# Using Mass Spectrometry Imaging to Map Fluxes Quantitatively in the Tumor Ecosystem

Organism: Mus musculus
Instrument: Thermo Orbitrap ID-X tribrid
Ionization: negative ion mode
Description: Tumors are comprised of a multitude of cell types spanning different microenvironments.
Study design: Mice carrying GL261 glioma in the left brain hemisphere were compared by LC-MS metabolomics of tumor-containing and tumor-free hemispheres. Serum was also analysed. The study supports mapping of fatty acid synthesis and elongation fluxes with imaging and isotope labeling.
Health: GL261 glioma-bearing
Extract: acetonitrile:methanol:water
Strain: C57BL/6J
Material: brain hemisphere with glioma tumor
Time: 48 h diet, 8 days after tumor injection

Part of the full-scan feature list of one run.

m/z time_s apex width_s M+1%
146.046 197 1.4e5 19 7
528.356 197 1.1e5 10 27
94.981 198 8.7e5 7 -
135.031 198 8.5e5 8 5
91.022 198 2.2e5 19 8
92.025 198 1.1e5 14 4
112.986 198 8.8e4 67 -
80.917 200 2.0e5 8 -
78.919 200 1.8e5 12 -
76.970 202 4.1e5 7 -
94.980 204 1.1e5 5 -
187.072 205 6.6e4 17 -
112.052 205 3.5e4 12 -
94.981 207 8.4e5 10 -
164.071 209 6.4e4 7 -
427.277 209 4.6e4 35 -
95.980 212 4.5e4 59 -
126.905 215 3.6e4 19 -
103.040 217 5.1e5 29 4
819.610 217 1.7e5 35 44
164.072 219 4.7e5 10 9
166.054 219 4.3e4 35 -
94.981 220 1.0e6 22 -
76.970 220 4.4e5 19 -
89.024 220 3.8e5 8 -
173.009 220 3.4e4 20 -
426.286 222 6.7e6 30 25
410.291 222 9.7e5 30 -
791.578 222 3.0e5 22 53
424.307 222 2.5e5 30 27
364.286 222 5.6e4 25 24
191.020 222 4.1e4 15 8
112.052 222 3.7e4 17 -
101.024 222 3.5e4 19 -
408.312 222 3.5e4 24 20
821.617 222 3.2e4 35 -
394.296 224 7.6e4 27 33
426.277 225 3.1e5 32 25
89.024 225 5.1e4 32 -
410.283 225 4.5e4 22 23
411.295 227 2.2e5 27 11
166.054 227 5.3e4 12 -
793.585 227 4.1e4 22 -
103.040 229 4.5e5 31 -
76.970 229 4.0e5 13 -
151.026 229 1.6e5 5 -
129.019 229 8.7e4 76 6
126.905 229 3.9e4 58 -
112.052 229 3.4e4 17 -
94.981 231 7.7e5 8 -
173.009 231 4.5e4 22 -
191.020 231 4.2e4 8 -
708.348 232 1.4e5 15 105
152.996 232 3.4e4 10 -
151.026 234 4.5e5 7 5
130.087 236 8.6e4 5 -
178.072 237 3.4e4 7 -
151.026 239 4.7e5 9 5
130.087 239 2.9e5 5 -
166.054 239 4.7e4 10 -
76.970 242 2.9e5 10 -
400.262 242 2.3e5 24 22
91.022 242 1.5e5 12 -
208.986 242 6.6e4 14 -
96.970 242 4.7e4 5 -
178.072 242 4.2e4 7 6
116.928 242 4.0e4 38 -
123.902 242 3.3e4 31 -
134.894 246 1.7e5 15 -
152.996 246 3.6e4 17 -
267.067 248 4.8e4 14 -
267.074 249 2.2e6 14 12
76.970 251 2.3e5 16 -
303.050 251 1.4e5 12 8
135.030 251 3.2e4 16 -
129.019 253 6.1e4 9 -
226.993 254 1.1e5 12 5
208.986 254 8.6e4 17 5
136.892 254 7.7e4 17 -
134.894 256 2.6e5 21 -
89.024 256 2.1e5 11 -
94.980 256 9.8e4 9 -
226.012 256 6.1e4 21 5
191.020 256 3.2e4 11 -
226.996 258 1.1e6 18 7
96.970 258 9.7e4 17 -
136.892 258 8.2e4 9 -
173.009 258 5.1e4 20 6
374.239 258 4.1e4 12 20
142.998 258 3.8e4 14 5
98.967 258 3.8e4 17 -
135.030 260 2.3e5 9 4
99.009 260 4.1e4 30 -
208.935 260 4.0e4 18 -
89.024 265 2.1e5 33 3
94.981 267 6.3e5 9 -
129.019 267 7.9e4 35 5
103.040 269 2.9e5 18 4
254.015 269 1.5e5 41 5
148.044 269 1.1e5 9 4
191.020 269 5.1e4 13 -
116.928 269 3.4e4 11 -
76.970 271 2.1e5 28 -
95.980 271 3.4e4 13 14
203.082 278 1.2e5 7 10
242.078 278 8.9e4 11 9
116.928 278 3.8e4 9 -
147.030 278 3.8e4 15 -
76.970 280 1.9e5 15 -
243.062 280 4.3e4 11 9
135.030 283 2.0e5 7 2
154.947 283 7.5e4 22 -
166.054 283 7.2e4 24 -
91.022 285 1.3e5 13 -
94.981 289 6.3e5 15 -
167.020 289 8.3e4 6 9
191.020 289 5.6e4 17 -
95.980 289 3.4e4 20 -
89.024 291 1.7e5 9 -
76.970 297 2.1e5 28 -
147.030 297 4.8e4 21 -
151.061 297 3.2e4 11 -
94.981 300 6.3e5 9 -
89.024 300 1.7e5 15 3
172.958 300 1.0e5 48 -
114.056 300 6.7e4 9 3
154.947 302 9.3e4 37 -
166.054 302 7.7e4 45 5
129.019 304 5.5e4 17 -
245.043 308 3.7e5 11 5
240.051 308 9.3e4 11 7
103.040 310 2.4e5 6 -
195.051 310 1.3e5 8 7
175.025 310 3.3e4 8 -
78.959 312 4.8e4 17 -
282.084 313 1.2e5 9 8
180.066 317 4.9e4 6 -
94.981 319 6.4e5 28 -
76.970 319 1.9e5 17 -
89.024 319 1.7e5 11 -
175.024 319 1.5e5 11 -
91.022 319 1.4e5 15 -
191.020 319 7.0e4 37 -
129.019 319 5.8e4 17 5
103.040 321 2.5e5 19 -
147.030 321 5.6e4 15 -
222.098 323 1.1e5 9 7
101.024 323 8.1e4 13 4
175.023 325 7.5e5 18 -
308.099 327 1.3e5 11 8
76.970 330 1.9e5 16 -
89.024 330 1.5e5 7 -
115.004 330 9.0e4 7 3
103.039 330 3.4e4 14 -
94.981 332 4.9e5 9 -
174.017 332 2.1e5 14 16
359.043 332 6.4e4 11 9
181.071 332 4.3e4 11 -
175.025 334 4.8e6 14 7
351.057 334 4.1e5 13 9
87.009 334 1.7e5 14 2
103.040 336 2.4e5 14 -
181.072 337 1.0e5 9 5
373.039 337 6.8e4 13 12
94.981 339 5.1e5 9 -
89.024 339 1.6e5 13 -
238.021 339 5.4e4 22 5
103.040 347 2.3e5 29 -
76.970 347 1.6e5 15 -
94.981 349 5.6e5 42 -
172.958 349 1.2e5 11 -
154.947 349 1.1e5 10 -
194.906 349 4.3e4 8 -
191.020 351 5.3e4 10 6
116.928 351 4.6e4 11 -
131.035 351 4.2e4 13 5
78.959 352 9.0e4 8 -
79.957 352 5.5e4 8 -
195.051 352 3.9e4 13 6
129.019 354 3.5e4 11 -
125.010 358 5.1e4 7 -
124.007 360 5.5e6 7 3
118.051 360 2.1e5 9 3
81.953 360 5.3e4 7 -
110.985 362 1.9e5 10 -
79.957 363 1.4e6 11 -
249.022 363 6.0e5 12 3
471.071 363 5.9e5 10 6
596.086 363 4.8e4 10 15
721.103 363 4.2e4 10 21
125.006 363 4.0e4 14 7
346.056 365 2.3e6 12 10
79.957 365 1.4e6 14 -
76.970 365 1.6e5 5 -
125.011 365 1.4e5 9 -
499.053 365 4.7e4 10 16
125.007 365 4.2e4 9 7
161.045 365 4.0e4 5 18
171.006 365 3.3e4 7 -
78.959 369 3.7e5 14 -
